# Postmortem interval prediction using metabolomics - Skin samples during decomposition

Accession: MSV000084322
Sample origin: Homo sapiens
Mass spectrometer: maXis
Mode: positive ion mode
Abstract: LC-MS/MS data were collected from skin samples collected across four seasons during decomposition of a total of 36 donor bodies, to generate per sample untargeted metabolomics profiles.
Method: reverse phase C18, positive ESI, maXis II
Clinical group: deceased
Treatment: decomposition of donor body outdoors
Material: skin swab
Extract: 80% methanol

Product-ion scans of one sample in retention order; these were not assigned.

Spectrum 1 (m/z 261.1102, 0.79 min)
<peak_mz>123.1095 165.0557 169.0909 179.0313 185.0935 194.0873 197.1310 216.0394 242.0944 245.0696 257.9966 261.1070</peak_mz>
<abundance>2.98 6.67 10.00 15.97 9.47 9.30 12.81 2.81 7.54 1.93 3.51 100.00</abundance>

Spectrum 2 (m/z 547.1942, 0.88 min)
<peak_mz>233.0807 303.9281 337.0039 337.1066 338.1108 339.1011 450.1102</peak_mz>
<abundance>12.20 3.59 5.16 100.00 19.47 5.02 3.95</abundance>

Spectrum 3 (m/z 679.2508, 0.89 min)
<peak_mz>337.1065 338.0497 338.0746 338.1143 365.0432 365.1335 366.0889 366.1367 367.1458 632.0594</peak_mz>
<abundance>61.08 3.45 5.69 6.27 3.50 100.00 5.79 20.48 7.84 3.07</abundance>

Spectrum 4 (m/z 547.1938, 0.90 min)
<peak_mz>233.0815 234.0699 275.1615 336.9995 337.1065 338.0904 339.1041</peak_mz>
<abundance>13.87 3.38 3.53 3.43 100.00 12.66 5.11</abundance>

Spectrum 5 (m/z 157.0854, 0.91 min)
<peak_mz>97.0499 124.9860 157.0837</peak_mz>
<abundance>12.07 11.83 100.00</abundance>

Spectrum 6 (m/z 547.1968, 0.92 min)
<peak_mz>233.0796 337.1042 338.1128</peak_mz>
<abundance>17.53 100.00 20.95</abundance>

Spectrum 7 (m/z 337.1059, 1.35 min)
<peak_mz>297.0070 337.1035</peak_mz>
<abundance>5.00 100.00</abundance>

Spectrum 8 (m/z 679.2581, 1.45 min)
<peak_mz>139.0310 164.0270 164.0826 239.1345 337.0591 337.1107 338.1087 339.1232 365.0804 365.1371 366.0784 366.1443 367.1566 393.2070 405.0727 637.0095</peak_mz>
<abundance>9.39 10.76 9.39 9.98 5.87 73.19 25.63 17.61 34.06 100.00 9.39 70.26 4.89 3.52 6.07 8.81</abundance>

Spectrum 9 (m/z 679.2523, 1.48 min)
<peak_mz>243.0936 270.2179 337.0472 337.1037 338.1095 362.9683 365.0621 365.0944 365.1337 366.0260 366.0967 366.1408 367.1434 369.1381</peak_mz>
<abundance>5.37 5.58 4.84 65.48 6.32 4.63 5.90 3.89 100.00 4.74 6.00 19.90 10.42 4.21</abundance>

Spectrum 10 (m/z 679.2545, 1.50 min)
<peak_mz>164.0788 233.0838 336.9358 337.0027 337.1013 337.3170 338.0949 338.1198 350.1695 365.0128 365.1353 365.2066 366.0321 366.1440 367.1577 367.2077 389.0355 639.9858</peak_mz>
<abundance>3.81 4.59 3.21 3.99 39.33 3.64 7.80 9.79 4.59 6.32 100.00 4.33 5.20 22.79 4.33 4.33 3.29 4.07</abundance>

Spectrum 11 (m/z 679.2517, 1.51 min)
<peak_mz>336.9787 337.0568 337.1056 338.1061 365.1372 366.1433 367.1265 367.1523 396.0777</peak_mz>
<abundance>3.25 3.39 52.05 14.94 100.00 23.39 4.19 3.61 6.50</abundance>

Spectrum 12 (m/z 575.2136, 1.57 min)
<peak_mz>229.0332 237.0813 261.1132 262.1145 337.1080 338.1132 339.0659 365.0376 365.0854 365.1408 366.1444 367.0948 494.5930 509.8155</peak_mz>
<abundance>7.16 4.86 29.42 24.29 68.31 35.55 11.00 14.06 18.66 100.00 47.07 14.83 4.61 4.86</abundance>

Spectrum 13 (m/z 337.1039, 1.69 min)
<peak_mz>112.1149 337.1042</peak_mz>
<abundance>1.87 100.00</abundance>

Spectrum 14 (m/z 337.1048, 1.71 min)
<peak_mz>181.0791 241.8883 294.1024 316.0342 333.0904 337.1031</peak_mz>
<abundance>2.31 0.86 1.81 1.63 1.58 100.00</abundance>

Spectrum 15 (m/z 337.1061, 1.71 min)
<peak_mz>97.0980 181.0003 223.1434 286.0186 327.8650 335.3613 337.1023</peak_mz>
<abundance>2.84 1.81 0.93 0.93 1.47 1.42 100.00</abundance>

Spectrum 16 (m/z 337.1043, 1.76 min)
<peak_mz>248.9608 261.1434 288.8293 331.2013 335.1450 337.1016</peak_mz>
<abundance>1.24 2.41 1.24 2.67 3.00 100.00</abundance>

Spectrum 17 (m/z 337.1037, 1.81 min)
<peak_mz>151.0237 337.1039</peak_mz>
<abundance>2.58 100.00</abundance>

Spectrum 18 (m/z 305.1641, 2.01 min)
<peak_mz>107.0829 237.1293 267.1264 271.1204 303.0570</peak_mz>
<abundance>86.80 66.02 83.04 100.00 83.04</abundance>

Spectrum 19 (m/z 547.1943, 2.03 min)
<peak_mz>127.0756 183.1373 231.0984 233.0796 234.0861 303.0887 337.0027 337.0443 337.1056 338.0686 338.1004 338.1242 514.1934</peak_mz>
<abundance>5.98 4.08 4.55 20.59 7.02 6.45 6.17 8.92 100.00 10.06 15.37 7.78 3.51</abundance>

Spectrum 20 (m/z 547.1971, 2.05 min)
<peak_mz>233.0466 233.0845 234.0814 254.0724 281.1100 293.0777 295.9146 336.9446 337.1087 338.0735 338.1039 338.1481 339.1160 339.1905 341.0794 366.1225</peak_mz>
<abundance>5.78 26.51 9.64 9.76 9.40 7.35 4.70 4.22 100.00 6.14 37.35 6.02 4.82 4.82 5.18 5.78</abundance>

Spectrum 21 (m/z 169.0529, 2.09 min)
<peak_mz>99.0832 107.0762 109.1020 141.0622 169.0520</peak_mz>
<abundance>14.53 7.39 12.56 8.62 100.00</abundance>

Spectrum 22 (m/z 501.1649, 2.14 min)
<peak_mz>124.0396 137.0555 202.0373 209.1307 233.0757 262.1247 265.1513 317.0850 319.1353 384.4600 385.1493 435.0247</peak_mz>
<abundance>54.43 79.39 72.05 48.52 25.00 58.83 72.05 89.70 100.00 26.48 79.39 50.00</abundance>

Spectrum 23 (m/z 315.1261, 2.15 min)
<peak_mz>105.0345 149.0312 149.0571 150.0559 178.0359 179.0411 191.0778 197.0822 209.0092 209.0791 226.0911 236.0338 251.0883 263.0723 263.1429 281.0826 281.0973 286.1160 298.1361 299.0988 299.1429 313.2260</peak_mz>
<abundance>16.88 12.43 100.00 8.64 9.30 13.09 5.63 17.41 8.12 11.13 6.54 6.02 7.46 4.58 7.59 11.39 9.69 6.94 6.41 6.02 10.60 7.86</abundance>

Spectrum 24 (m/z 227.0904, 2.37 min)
<peak_mz>105.0346 149.0647 155.0673 181.0117 181.0381 181.0798 182.8625 208.1111 209.0269 211.0733 227.0885</peak_mz>
<abundance>17.58 26.05 27.27 10.91 11.52 12.12 5.45 11.52 13.64 12.73 100.00</abundance>

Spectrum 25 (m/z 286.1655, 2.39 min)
<peak_mz>172.0269 172.0590 193.0816 196.0836 211.0975 238.1515 240.1302 240.1606 241.1655 250.0841 257.1105 267.1481</peak_mz>
<abundance>5.11 100.00 13.98 20.43 12.90 13.44 7.53 36.01 11.83 13.98 8.87 18.82</abundance>

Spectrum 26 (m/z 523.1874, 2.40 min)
<peak_mz>127.0108 145.0475 163.0637 204.2394 207.1430 209.0837 209.1195 209.1611 247.0858 249.0661 261.1069 267.0757 283.0754 283.1221 284.1394 333.1786 337.0176 337.1064 338.0801 338.1095 339.0757 379.1096</peak_mz>
<abundance>10.52 9.39 9.62 9.62 17.90 11.86 14.32 14.77 14.99 10.29 10.29 13.65 13.43 14.77 10.29 12.98 12.30 100.00 22.14 65.33 14.10 13.43</abundance>

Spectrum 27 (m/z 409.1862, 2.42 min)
<peak_mz>203.0422 204.0631 229.1036 230.1129 231.1368 243.0554 270.0812 313.2188 320.1327 342.2504 349.1565 391.1081 407.1161 407.1805 407.6573 409.1815</peak_mz>
<abundance>10.36 15.21 16.50 11.33 15.54 17.80 10.68 21.03 13.59 10.36 17.80 13.59 9.06 58.25 4.21 100.00</abundance>

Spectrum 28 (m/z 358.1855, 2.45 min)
<peak_mz>163.0779 172.0189 172.0594 173.0691 182.0896 189.1660 193.9559 263.0011 307.0697 312.1236 312.1713 342.1848 343.1035 358.1803</peak_mz>
<abundance>72.80 30.22 100.00 21.70 9.61 5.77 13.73 11.26 12.08 17.31 34.35 12.63 13.18 90.92</abundance>

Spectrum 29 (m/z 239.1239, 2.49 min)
<peak_mz>99.0476 105.0283 117.0936 125.0981 153.0912 163.0768 179.0602</peak_mz>
<abundance>36.60 42.68 18.60 5.49 4.88 100.00 16.77</abundance>

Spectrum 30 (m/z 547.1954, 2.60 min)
<peak_mz>233.0795 234.0791 337.1047 338.1065</peak_mz>
<abundance>12.61 4.36 100.00 14.73</abundance>

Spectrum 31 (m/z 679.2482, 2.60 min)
<peak_mz>208.9956 223.1447 337.1066 338.0895 338.1157 365.0477 365.1361 366.1216 366.1464 367.1339</peak_mz>
<abundance>3.34 3.30 54.93 4.29 9.61 5.83 100.00 15.61 17.11 5.62</abundance>

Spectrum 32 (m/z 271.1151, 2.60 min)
<peak_mz>111.9203 141.0957 163.0735 165.0510 199.1336 209.0813 210.0590 234.1614</peak_mz>
<abundance>25.71 78.56 48.56 58.56 25.71 85.71 100.00 55.71</abundance>

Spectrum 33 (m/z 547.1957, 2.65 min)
<peak_mz>104.9888 107.0891 149.0509 156.0761 176.1429 230.1578 233.0328 233.0806 261.1006 309.0673 321.1329 323.1469 336.9756 337.0257 337.1041 338.0666 338.1067 365.1418 371.0611 373.1396 455.2163 481.2650</peak_mz>
<abundance>4.10 4.10 3.88 4.17 3.88 5.39 3.96 15.95 5.90 4.24 3.96 5.46 4.75 8.56 100.00 4.31 23.66 4.75 4.46 4.10 3.96 4.17</abundance>

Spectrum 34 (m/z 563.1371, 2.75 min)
<peak_mz>129.0501 149.0590 167.0520 185.0378 194.0954 233.0755 247.0865 249.9068 251.1175 261.1182 325.2071 337.0511 337.0843 337.1042 338.1103 357.1035 365.1176 366.1103 367.1781 417.2757 503.2990 563.1369</peak_mz>
<abundance>19.68 25.29 24.90 22.08 24.50 24.90 26.51 21.69 44.17 33.74 32.93 20.08 45.39 39.77 56.20 21.29 44.17 28.10 21.29 27.71 20.08 100.00</abundance>

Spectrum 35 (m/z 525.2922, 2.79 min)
<peak_mz>117.0925 151.0813 157.0523 163.0772 181.0586 189.0947 221.1352 250.0392 267.0844 267.1449 269.1593 273.0787 281.1391 283.1195 284.1439 295.1447 299.1795 337.1050 338.1081 473.1987 481.2846 525.2960</peak_mz>
<abundance>5.35 9.03 5.91 6.58 8.36 8.14 5.58 6.13 5.58 11.37 6.46 5.58 19.96 6.02 5.58 7.47 5.13 19.18 10.03 5.58 5.13 100.00</abundance>

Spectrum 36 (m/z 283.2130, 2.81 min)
<peak_mz>112.0877 113.0878 121.0253 123.0350 126.0666 135.1143 147.0851 153.1308 172.1389 195.1740 219.0842 226.1242 247.2324 248.2421 257.1916 265.1466 265.2058 265.2556 266.1437 266.1725 281.1285 283.2119</peak_mz>
<abundance>33.81 3.81 5.43 3.10 4.85 3.56 4.53 3.43 3.81 3.23 3.43 3.49 4.27 3.36 4.39 13.26 3.94 4.27 6.53 6.27 3.30 100.00</abundance>

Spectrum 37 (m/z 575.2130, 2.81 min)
<peak_mz>155.1105 182.0536 233.0762 234.0472 260.1521 261.1057 262.1123 267.1225 281.0724 283.0257 291.1211 305.1067 337.1029 338.1057 347.1920 365.0586 365.1358 365.2329 366.1348 367.1405 496.0628 575.2117</peak_mz>
<abundance>6.02 5.08 16.35 5.68 4.65 16.96 12.82 4.56 4.82 4.47 5.51 5.25 54.15 19.89 6.88 4.56 51.71 6.02 10.24 4.90 4.56 100.00</abundance>

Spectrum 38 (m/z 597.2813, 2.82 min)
<peak_mz>85.0271 121.0695 176.1181 191.0806 212.1411 233.0612 253.1398 254.1395 267.1157 267.1409 281.1391 283.1139 283.1461 284.1465 289.1636 337.0998 338.1067 338.1509 341.1584 354.1583 445.1570 446.1833</peak_mz>
<abundance>13.68 13.92 13.22 16.94 17.18 17.64 37.13 18.57 15.08 18.57 19.49 17.41 100.00 17.41 71.24 43.63 17.18 17.87 18.57 16.47 13.92 14.61</abundance>

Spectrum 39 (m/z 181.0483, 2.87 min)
<peak_mz>118.9354 181.0455</peak_mz>
<abundance>9.88 100.00</abundance>

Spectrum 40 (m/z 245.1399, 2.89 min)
<peak_mz>105.0664 125.0895 126.0838 131.0869 159.0289 185.1398 189.1174 190.1122 209.1456 227.1360 228.1996 241.1091</peak_mz>
<abundance>73.68 18.42 68.42 67.11 84.21 100.00 88.19 77.67 28.95 76.32 67.11 63.16</abundance>

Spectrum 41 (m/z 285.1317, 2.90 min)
<peak_mz>113.0912 125.1016 129.0976 163.1088 197.0120 225.0713 247.2453 266.1348 268.1571 271.0518 277.0826 283.1084 283.1541 283.1843 283.2125 285.1314</peak_mz>
<abundance>20.26 9.97 5.81 9.97 6.65 3.99 5.32 4.98 9.80 6.81 8.97 10.96 14.28 6.48 14.78 100.00</abundance>

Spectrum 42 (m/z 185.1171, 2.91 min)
<peak_mz>85.0262 93.0686 116.0735 127.0903 141.9627 163.0793 169.1243 185.1143</peak_mz>
<abundance>15.36 13.92 11.60 20.87 12.76 16.24 17.10 100.00</abundance>

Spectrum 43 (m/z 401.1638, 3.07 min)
<peak_mz>167.0427 167.0722 181.0675 187.0868 197.1100 209.0767 211.0963 212.0881 213.0636 227.0403 255.0644 264.0972 270.0493 284.0233 315.0935 330.0997 351.1355 383.1472 399.1028 399.2199 399.3018 401.1656</peak_mz>
<abundance>8.79 15.99 9.49 10.55 13.88 11.77 100.00 14.23 11.95 11.60 10.37 11.60 9.49 9.49 16.87 8.97 9.84 30.05 10.72 15.47 23.90 19.15</abundance>

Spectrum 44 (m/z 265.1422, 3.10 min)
<peak_mz>139.0669 150.0054 165.1776 181.1270 187.0569 191.1049 205.0883 205.1163 209.1204 221.1139 229.0838 229.1452 241.1203 246.1793 247.0965 247.1556 248.1342 249.0809 265.1383</peak_mz>
<abundance>2.88 1.06 1.25 4.38 2.82 3.19 2.19 2.31 0.69 3.19 3.07 8.01 1.13 3.19 4.32 4.38 3.82 3.50 100.00</abundance>

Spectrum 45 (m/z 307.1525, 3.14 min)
<peak_mz>102.9682 173.1217 185.0145 185.8178 187.0897 194.0777 196.9547 199.1272 199.1523 225.1198 225.1531 244.2143 253.1581 273.1282 279.1575 289.1358 289.1913 290.1261 291.1577 305.1035 305.1456 307.1528</peak_mz>
<abundance>4.49 4.67 6.04 2.93 3.94 3.02 3.20 3.20 3.39 4.03 4.39 3.85 4.49 3.48 4.58 5.13 6.77 5.31 3.57 4.58 3.11 100.00</abundance>

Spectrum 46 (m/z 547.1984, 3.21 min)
<peak_mz>233.0809 261.1112 337.0495 337.1067 338.1114</peak_mz>
<abundance>10.07 3.88 14.00 100.00 28.37</abundance>

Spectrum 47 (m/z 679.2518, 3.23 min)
<peak_mz>335.1876 337.1035 338.1065 363.1685 365.1374 366.0706 366.1354 367.1420 367.2163</peak_mz>
<abundance>3.43 56.98 10.62 3.06 100.00 5.70 24.71 3.84 4.16</abundance>

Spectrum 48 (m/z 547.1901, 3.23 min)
<peak_mz>233.0776 234.0769 297.0862 335.1846 337.1058 338.1104 339.1074</peak_mz>
<abundance>13.39 3.02 3.23 5.66 100.00 11.43 3.66</abundance>

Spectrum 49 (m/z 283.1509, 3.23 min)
<peak_mz>99.1160 107.0497 113.0523 125.0966 143.1068 155.1073 157.1228 163.1451 187.1067 199.1680 210.1805 215.0247 228.2017 237.1034 242.0144 247.1782 249.1069 261.0532 265.2500 281.1195 281.2563 283.1483</peak_mz>
<abundance>4.76 6.24 4.76 5.39 5.50 4.97 5.39 7.82 6.56 5.71 5.29 4.33 7.29 5.71 5.60 4.23 5.92 9.41 10.68 10.47 5.71 100.00</abundance>

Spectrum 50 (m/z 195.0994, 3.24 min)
<peak_mz>149.0791 164.1367 167.1025 179.0746 195.0979</peak_mz>
<abundance>14.01 23.57 19.10 26.76 100.00</abundance>

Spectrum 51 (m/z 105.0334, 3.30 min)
<peak_mz>77.0398 105.0336</peak_mz>
<abundance>2.35 100.00</abundance>

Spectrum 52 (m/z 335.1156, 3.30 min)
<peak_mz>105.0084 105.0359 137.0625 145.0181 149.0636 150.0639 160.9895 163.0281 178.9742 197.0195 207.0295 207.0543 215.0042 230.0698 235.1743 245.1423 267.0527 285.0449 285.0651 301.2153 319.1926 333.2163</peak_mz>
<abundance>13.23 83.79 13.02 14.03 31.27 13.02 22.85 20.84 16.03 26.46 14.62 18.64 14.23 100.00 13.43 13.23 38.87 15.23 19.84 13.23 17.24 18.04</abundance>

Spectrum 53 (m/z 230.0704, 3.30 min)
<peak_mz>105.0079 105.0326 106.0180 106.0377 109.0979 149.0301 149.0621 149.1441 150.0600 153.9649 160.9878 161.8240 165.0858 167.0719 169.8981 189.1161 196.9977 211.1388 212.0995 215.0162 216.0230 221.0820</peak_mz>
<abundance>20.64 100.00 16.86 25.29 16.28 13.95 11.92 26.17 29.93 5.52 21.22 5.52 16.56 18.31 7.56 15.41 8.72 11.92 26.73 72.95 19.19 18.60</abundance>

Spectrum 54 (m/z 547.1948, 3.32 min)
<peak_mz>233.0502 233.0800 234.0859 337.0513 337.1057 338.1067</peak_mz>
<abundance>4.22 10.50 4.42 10.92 100.00 13.92</abundance>

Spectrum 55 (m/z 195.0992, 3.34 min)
<peak_mz>115.0372 121.0902 124.0009 134.0351 159.0529 189.0052 195.0987</peak_mz>
<abundance>3.25 6.30 3.73 4.87 6.78 3.25 100.00</abundance>

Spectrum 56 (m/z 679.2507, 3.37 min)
<peak_mz>83.0295 185.0870 209.1417 219.0679 247.1312 257.0267 292.1852 296.1163 337.0123 337.1075 337.1655 338.1007 351.1820 360.1177 365.0556 365.1302 366.1366 366.2050 367.1621 367.2171 533.2587 581.2156</peak_mz>
<abundance>3.71 4.21 3.93 3.76 3.65 3.65 3.48 3.48 3.48 73.00 3.65 10.68 6.12 3.43 7.24 100.00 29.61 4.78 7.59 7.19 4.27 3.76</abundance>

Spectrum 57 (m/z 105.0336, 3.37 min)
<peak_mz>105.0350 105.0688 105.2815</peak_mz>
<abundance>100.00 10.16 3.47</abundance>

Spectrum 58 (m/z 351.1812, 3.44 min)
<peak_mz>127.0630 137.0938 149.0624 163.0692 173.0850 183.0325 184.1337 205.0880 207.0867 209.0652 216.1387 229.0491 235.0936 253.1328 290.0904 294.1772 313.1717 332.2293 333.1967 333.3042 335.1172 349.1973</peak_mz>
<abundance>60.33 42.06 53.17 50.00 57.94 57.12 38.10 35.72 53.95 41.27 50.78 48.40 76.96 36.50 34.90 38.10 41.27 67.48 38.89 47.61 34.90 100.00</abundance>

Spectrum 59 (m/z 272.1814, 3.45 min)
<peak_mz>105.0385 106.0351 110.1026 113.0841 121.0271 148.8801 149.0269 149.0619 150.0518 172.0987 173.1010 195.0797 198.1225 207.1289 212.1087 217.1234 229.1460 230.1168 253.1415 255.1250 256.1262 258.1188</peak_mz>
<abundance>13.32 15.95 7.17 8.34 8.49 10.10 17.13 100.00 19.32 7.46 7.46 6.73 6.88 6.59 8.93 6.59 8.49 7.76 7.17 39.67 29.42 6.44</abundance>

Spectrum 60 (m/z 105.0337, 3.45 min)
<peak_mz>105.0339 105.0705</peak_mz>
<abundance>100.00 18.91</abundance>

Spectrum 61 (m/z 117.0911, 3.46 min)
<peak_mz>90.0640 117.0902</peak_mz>
<abundance>30.35 100.00</abundance>

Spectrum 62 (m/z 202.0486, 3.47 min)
<peak_mz>141.0830 165.0858 165.1233 178.9998 183.0945 185.1033 185.9786 202.0470</peak_mz>
<abundance>13.72 17.15 10.05 10.78 12.50 9.07 3.19 100.00</abundance>

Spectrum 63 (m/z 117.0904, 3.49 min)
<peak_mz>89.0641 117.0912</peak_mz>
<abundance>21.18 100.00</abundance>
